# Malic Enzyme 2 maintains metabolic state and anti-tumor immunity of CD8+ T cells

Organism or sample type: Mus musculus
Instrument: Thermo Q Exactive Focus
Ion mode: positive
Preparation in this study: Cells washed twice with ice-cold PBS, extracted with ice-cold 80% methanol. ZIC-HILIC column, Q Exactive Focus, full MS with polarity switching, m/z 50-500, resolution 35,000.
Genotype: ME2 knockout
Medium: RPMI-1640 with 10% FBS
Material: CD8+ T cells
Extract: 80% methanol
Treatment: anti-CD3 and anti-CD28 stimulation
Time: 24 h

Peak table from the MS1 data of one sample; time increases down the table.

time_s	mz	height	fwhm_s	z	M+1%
867	282.839	4.7e5	5	-	-
867	323.074	3.8e5	5	-	-
867	159.088	3.0e5	7	-	-
867	415.008	2.6e5	5	-	-
867	85.076	2.2e5	57	-	-
867	220.913	1.7e5	5	-	-
867	80.954	1.4e5	7	-	-
867	201.026	1.2e5	6	-	-
869	212.852	1.1e6	4	-	-
869	362.015	9.1e5	4	-	-
869	361.079	8.8e5	5	-	-
869	339.097	7.2e5	7	-	-
869	362.063	6.5e5	8	-	-
869	112.051	4.9e5	5	-	-
869	115.123	3.8e5	10	-	-
869	141.113	3.5e5	9	-	-
869	300.946	3.3e5	25	-	-
869	138.968	2.7e5	7	-	-
869	86.060	2.7e5	13	-	-
869	139.123	2.4e5	8	-	-
869	70.065	1.8e5	9	-	-
869	87.044	1.8e5	9	-	-
869	610.184	1.7e5	10	-	-
869	651.116	1.7e5	8	-	-
869	329.316	1.3e5	5	-	-
869	114.066	1.2e5	8	-	-
870	346.041	2.3e6	5	-	-
870	144.927	2.3e6	7	-	-
870	294.855	1.4e6	4	-	-
870	414.813	1.1e6	4	-	-
870	424.102	1.0e6	5	-	-
870	218.984	9.6e5	8	-	-
870	469.049	8.0e5	5	-	-
870	283.019	6.6e5	5	-	-
870	237.979	6.5e5	7	-	-
870	195.968	6.0e5	8	-	-
870	534.773	4.9e5	5	-	-
870	198.876	4.1e5	5	-	-
870	236.945	3.6e5	12	-	-
870	338.342	2.9e5	11	-	-
870	198.989	2.3e5	8	-	-
870	87.092	2.2e5	12	-	-
870	111.092	2.1e5	9	-	-
870	146.980	1.8e5	8	-	-
872	202.886	1.1e6	9	-	-
872	177.958	1.0e6	9	-	-
872	256.899	9.4e5	6	-	-
872	256.890	7.5e5	6	-	-
872	275.934	7.2e5	6	-	-
872	280.879	7.0e5	7	-	-
872	182.902	6.4e5	11	-	-
872	242.878	6.4e5	6	-	-
872	446.084	5.5e5	5	-	-
872	160.920	4.6e5	7	-	-
872	436.795	4.5e5	5	-	-
872	332.885	3.7e5	5	-	-
872	220.896	3.2e5	7	-	-
872	222.001	2.8e5	5	-	-
872	220.971	2.5e5	8	-	-
873	616.777	1.2e6	8	-	-
873	260.870	1.2e6	7	-	-
873	98.984	1.1e6	7	-	-
873	218.934	1.0e6	10	-	-
873	496.817	8.7e5	8	-	-
873	376.849	8.0e5	7	-	-
873	376.857	7.1e5	6	-	-
873	354.867	6.6e5	6	-	-
873	474.825	5.3e5	5	-	-
873	496.807	5.1e5	6	-	-
873	116.011	4.9e5	5	-	-
873	346.910	4.9e5	6	-	-
873	400.837	4.5e5	5	-	-
873	222.980	3.2e5	5	-	-
873	274.900	3.0e5	6	-	-
873	280.964	2.6e5	5	-	-
874	578.819	2.2e6	6	-	-
874	698.778	1.8e6	6	-	-
874	638.758	1.6e6	7	-	-
874	436.878	1.6e6	6	-	-
874	818.737	1.4e6	5	-	-
874	324.928	1.2e6	7	-	-
874	556.838	1.2e6	6	-	-
874	676.796	1.1e6	5	-	-
874	758.717	1.1e6	8	-	-
874	144.952	1.0e6	9	-	-
874	540.781	9.9e5	8	-	-
874	780.698	7.3e5	5	-	-
874	660.740	7.0e5	6	-	-
874	736.735	7.0e5	8	-	-
874	322.873	5.2e5	5	-	-
874	654.814	4.7e5	5	-	-
874	624.787	4.2e5	5	-	-
874	183.974	3.7e5	5	-	-
874	422.905	2.8e5	5	-	-
874	242.929	2.3e5	5	-	-
875	420.821	2.2e6	7	-	-
875	720.761	2.2e6	6	-	-
875	884.683	2.0e6	5	-	-
875	322.845	1.9e6	8	-	-
875	264.911	1.6e6	7	-	-
875	906.665	1.5e6	5	-	-
875	840.719	1.5e6	6	-	-
875	384.870	1.2e6	7	-	-
875	442.803	1.2e6	8	-	-
875	982.659	1.1e6	6	-	-
875	164.935	1.0e6	6	-	-
875	591.960	9.5e5	5	-	-
875	286.893	8.5e5	7	-	-
875	562.763	8.3e5	6	-	-
875	960.678	8.2e5	6	-	-
875	504.829	7.1e5	6	-	-
875	346.889	6.9e5	7	-	-
875	613.941	6.6e5	5	-	-
875	164.925	6.5e5	6	-	-
875	878.675	6.2e5	7	-	-
875	364.855	5.0e5	5	-	-
875	856.693	4.3e5	6	-	-
875	368.871	4.2e5	3	-	-
875	452.853	3.1e5	5	-	-
875	164.921	3.1e5	5	-	-
875	922.638	3.0e5	5	-	-
875	745.704	2.2e5	3	1	26
876	748.707	1.9e5	4	-	-
876	786.706	2.3e6	6	-	-
876	266.878	2.2e6	8	-	-
876	472.000	1.9e6	6	-	-
876	688.729	1.8e6	6	-	-
876	344.910	1.8e6	8	-	-
876	630.771	1.6e6	5	-	-
876	808.688	1.4e6	6	-	-
876	750.730	1.4e6	7	-	-
876	710.711	1.4e6	5	-	-
876	493.982	1.3e6	6	-	-
876	488.830	1.3e6	7	-	-
876	608.789	1.2e6	6	-	-
876	772.712	1.2e6	5	-	-
876	346.863	1.2e6	8	-	-
876	728.748	1.1e6	6	-	-
876	486.851	1.0e6	8	-	-
876	714.753	9.6e5	5	-	-
876	732.693	9.2e5	6	-	-
876	674.734	8.8e5	5	-	-
876	322.919	8.7e5	9	-	-
876	928.646	7.7e5	5	-	-
876	360.875	6.7e5	7	-	-
876	464.785	6.5e5	6	-	-
876	423.826	6.4e5	5	-	-
876	406.852	6.2e5	5	-	-
876	830.670	6.1e5	5	-	-
876	163.039	5.9e5	204	-	-
876	914.651	5.2e5	5	-	-
876	248.912	5.0e5	6	-	-
876	950.628	4.5e5	5	-	-
876	192.040	4.5e5	5	-	-
876	242.962	4.1e5	10	-	-
876	748.666	2.6e5	4	-	-
877	552.796	2.2e6	7	-	-
877	412.835	2.1e6	7	-	-
877	266.897	2.0e6	9	-	-
877	532.794	1.9e6	7	-	-
877	144.985	1.9e6	5	-	-
877	554.776	1.7e6	5	-	-
877	368.845	1.7e6	8	-	-
877	434.817	1.3e6	6	-	-
877	510.812	1.2e6	6	-	-
877	652.753	9.8e5	6	-	-
877	614.797	9.3e5	5	-	-
877	672.756	8.0e5	7	-	-
877	142.952	7.3e5	7	-	-
877	692.771	6.3e5	6	-	-
877	474.835	6.0e5	8	-	-
877	300.937	5.9e5	8	-	-
877	696.717	5.5e5	5	-	-
877	276.907	3.5e5	7	-	-
879	612.818	1.9e6	8	-	-
879	232.917	1.8e6	11	-	-
879	350.835	1.6e6	8	-	-
879	723.069	1.3e6	5	-	-
879	448.895	1.3e6	9	-	-
879	247.936	1.3e6	13	-	-
879	308.934	1.2e6	13	-	-
879	390.853	9.7e5	8	-	-
879	636.779	9.1e5	5	-	-
879	516.820	7.8e5	5	-	-
879	404.922	7.7e5	6	-	-
879	718.782	7.4e5	5	-	-
879	799.064	5.8e5	5	-	-
879	426.904	5.7e5	6	-	-
879	740.765	2.0e5	6	1	16
880	745.051	2.3e5	5	1	27
880	374.879	2.3e6	12	-	-
880	178.024	1.5e6	8	-	-
880	701.087	1.5e6	6	-	-
880	494.838	1.4e6	7	-	-
880	166.934	1.3e6	11	-	-
880	694.821	1.3e6	8	-	-
880	658.844	9.8e5	6	-	-
880	634.799	9.1e5	7	-	-
880	418.905	8.8e5	5	-	-
880	224.951	8.6e5	6	-	-
880	776.824	7.1e5	6	-	-
880	450.848	6.3e5	5	-	-
880	596.844	6.1e5	5	-	-
880	248.937	6.1e5	8	-	-
880	344.901	6.1e5	7	-	-
880	742.827	4.6e5	3	-	-
881	716.886	2.2e6	13	-	-
881	254.899	2.0e6	9	-	-
881	656.865	1.9e6	9	-	-
881	576.841	1.7e6	7	-	-
881	303.991	1.7e6	6	-	-
881	200.006	1.6e6	7	-	-
881	526.905	1.3e6	9	-	-
881	494.922	1.3e6	7	-	-
881	738.868	1.3e6	11	1	9
881	636.862	1.3e6	8	-	-
881	444.901	1.2e6	8	-	-
881	554.859	1.1e6	7	-	-
881	352.922	1.0e6	12	-	-
881	319.965	1.0e6	6	-	-
881	234.918	1.0e6	7	-	-
881	658.928	9.2e5	5	-	-
881	270.919	5.4e5	8	-	-
882	598.907	2.0e6	17	-	-
882	425.908	1.8e6	6	-	-
882	283.967	1.7e6	6	-	-
882	447.890	1.6e6	6	-	-
882	576.925	1.6e6	13	-	-
882	485.903	1.4e6	5	-	-
882	556.915	1.3e6	7	-	-
882	469.871	1.2e6	6	-	-
882	718.865	1.2e6	6	-	-
882	376.942	9.4e5	5	-	-
882	800.869	7.3e5	7	-	-
882	740.847	7.3e5	7	-	-
882	376.967	6.4e5	5	-	-
883	351.921	2.2e6	22	-	-
883	723.952	2.1e6	7	-	-
883	595.922	2.1e6	6	-	-
883	409.934	1.9e6	7	-	-
883	535.901	1.6e6	6	-	-
883	269.918	1.5e6	15	-	-
883	491.854	1.5e6	5	-	-
883	385.994	1.4e6	6	-	-
883	704.871	1.3e6	8	-	-
883	105.007	1.2e6	17	-	-
883	798.889	1.2e6	7	-	-
883	313.936	1.1e6	5	-	-
883	585.936	9.2e5	10	-	-
883	370.973	8.9e5	5	-	-
883	515.914	8.1e5	5	-	-
883	467.997	7.0e5	5	-	-
883	744.883	5.0e5	3	-	-
884	747.833	1.2e5	7	-	-
884	739.899	2.7e5	6	-	-
884	493.973	2.0e6	6	-	-
884	493.946	1.6e6	26	-	-
884	167.980	1.5e6	7	-	-
884	677.925	1.3e6	6	-	-
884	268.983	9.3e5	5	-	-
884	438.916	8.5e5	7	-	-
884	187.031	7.3e5	9	-	-
884	744.934	4.8e5	7	-	-
885	747.915	6.5e5	7	-	-
885	742.400	1.6e5	8	-	-
886	477.942	2.1e6	8	-	-
886	496.433	2.0e6	3	-	-
886	455.432	1.9e6	5	-	-
886	537.476	1.8e6	6	-	-
886	578.478	1.8e6	5	-	-
886	549.457	1.7e6	6	-	-
886	484.452	1.7e6	6	-	-
886	607.499	1.5e6	6	-	-
886	805.955	1.5e6	5	-	-
886	210.956	1.4e6	9	-	-
886	329.939	1.4e6	12	-	-
886	631.461	1.3e6	6	-	-
886	866.897	1.3e6	7	-	-
886	613.922	1.1e6	5	-	-
886	657.980	1.1e6	7	-	-
886	739.940	8.1e5	2	-	-
887	537.435	1.8e6	5	-	-
887	575.949	1.7e6	20	-	-
887	515.928	1.6e6	20	-	-
887	844.915	1.3e6	11	-	-
887	607.457	1.3e6	6	-	-
887	550.908	1.1e6	7	-	-
887	743.891	1.1e6	10	-	-
887	660.440	1.1e6	5	-	-
887	761.937	1.0e6	6	-	-
887	742.484	8.5e5	5	1	6
887	739.982	6.6e5	2	1	12
887	742.883	6.1e5	20	-	-
887	744.393	1.5e5	17	-	-
888	748.908	1.7e5	16	-	-
888	496.475	2.3e6	7	-	-
888	673.913	2.0e6	10	-	-
888	575.977	1.8e6	11	-	-
888	568.449	1.8e6	17	-	-
888	591.909	1.8e6	13	-	-
888	626.938	1.7e6	6	-	-
888	630.918	9.0e5	5	-	-
889	301.141	2.1e6	49	-	-
889	907.941	2.0e6	17	-	-
889	473.923	2.0e6	12	-	-
889	486.447	2.0e6	3	-	-
889	814.459	1.9e6	6	-	-
889	638.918	1.9e6	14	-	-
889	690.912	1.6e6	5	-	-
889	701.483	1.6e6	6	-	-
889	507.958	1.5e6	8	-	-
889	731.913	1.4e6	8	-	-
889	664.915	1.4e6	14	-	-
889	566.498	1.4e6	7	-	-
889	662.433	1.3e6	5	-	-
889	556.957	1.2e6	5	-	-
889	854.917	1.1e6	5	-	-
889	630.963	1.1e6	5	-	-
890	796.917	2.2e6	6	-	-
890	762.913	1.9e6	23	-	-
890	781.919	1.8e6	6	-	-
890	403.942	1.2e6	10	-	-
890	534.975	1.2e6	7	-	-
890	458.970	1.2e6	7	-	-
890	685.934	1.2e6	9	-	-
890	786.983	9.3e5	5	-	-
891	180.978	2.3e6	24	-	-
891	527.448	2.3e6	13	-	-
891	632.911	1.9e6	13	-	-
891	582.912	1.7e6	14	-	-
891	658.928	1.4e6	8	-	-
891	602.923	1.2e6	8	-	-
891	740.970	7.3e5	2	-	-
892	741.469	1.1e5	34	-	-
892	755.000	1.9e6	13	-	-
892	268.938	1.9e6	15	-	-
892	977.962	1.7e6	5	-	-
892	474.466	1.7e6	7	-	-
892	521.929	1.7e6	8	-	-
892	575.964	1.6e6	9	-	-
892	736.969	1.6e6	9	-	-
892	617.913	1.6e6	5	-	-
892	415.922	1.4e6	14	-	-
892	633.454	1.3e6	7	-	-
892	486.989	1.2e6	6	-	-
892	294.964	1.0e6	7	-	-
892	742.444	1.0e6	10	-	-
892	746.919	1.0e6	18	-	-
892	655.940	9.3e5	5	-	-
894	785.438	1.7e6	7	-	-
894	534.962	1.7e6	8	-	-
894	797.460	1.5e6	6	-	-
894	937.463	1.5e6	5	-	-
894	830.007	1.4e6	5	-	-
894	718.923	1.4e6	15	-	-
894	391.961	1.4e6	5	-	-
895	650.453	2.3e6	16	-	-
895	838.462	2.2e6	8	-	-
896	679.935	2.3e6	6	-	-
896	773.457	2.2e6	14	-	-
896	419.992	2.2e6	38	-	-
896	965.981	1.8e6	9	-	-
896	662.976	1.7e6	10	-	-
896	612.985	1.4e6	7	-	-
896	941.975	1.3e6	5	-	-
897	592.453	2.4e6	5	-	-
897	679.473	1.7e6	23	-	-
897	740.537	1.4e6	4	-	-
897	456.882	1.1e6	6	-	-
897	602.486	1.0e6	6	-	-
897	244.954	9.5e5	6	-	-
898	535.528	2.3e6	8	-	-
898	269.059	2.2e6	9	-	-
898	540.948	2.1e6	27	-	-
898	859.973	2.0e6	9	-	-
898	704.955	1.8e6	23	-	-
898	561.484	1.7e6	7	-	-
898	744.436	1.5e6	17	-	-
898	856.003	1.5e6	7	-	-
898	603.932	1.5e6	6	-	-
898	187.030	1.1e6	7	-	-
899	720.474	2.2e6	13	-	-
899	514.982	2.2e6	8	-	-
899	168.964	2.0e6	10	-	-
899	924.977	1.7e6	9	-	-
899	595.974	1.5e6	10	-	-
899	520.482	1.5e6	6	-	-
899	739.984	8.4e5	2	-	-
900	744.017	4.7e5	11	1	16
900	741.036	1.8e5	10	-	-
900	740.492	1.7e5	13	-	-
900	720.056	2.4e6	14	-	-
900	506.508	2.3e6	10	-	-
900	691.454	2.2e6	5	-	-
900	629.512	2.2e6	8	-	-
900	486.989	1.9e6	6	-	-
900	966.527	1.4e6	5	-	-
900	268.980	1.0e6	6	-	-
900	108.251	8.8e5	7	-	-
901	741.924	1.5e5	9	-	-
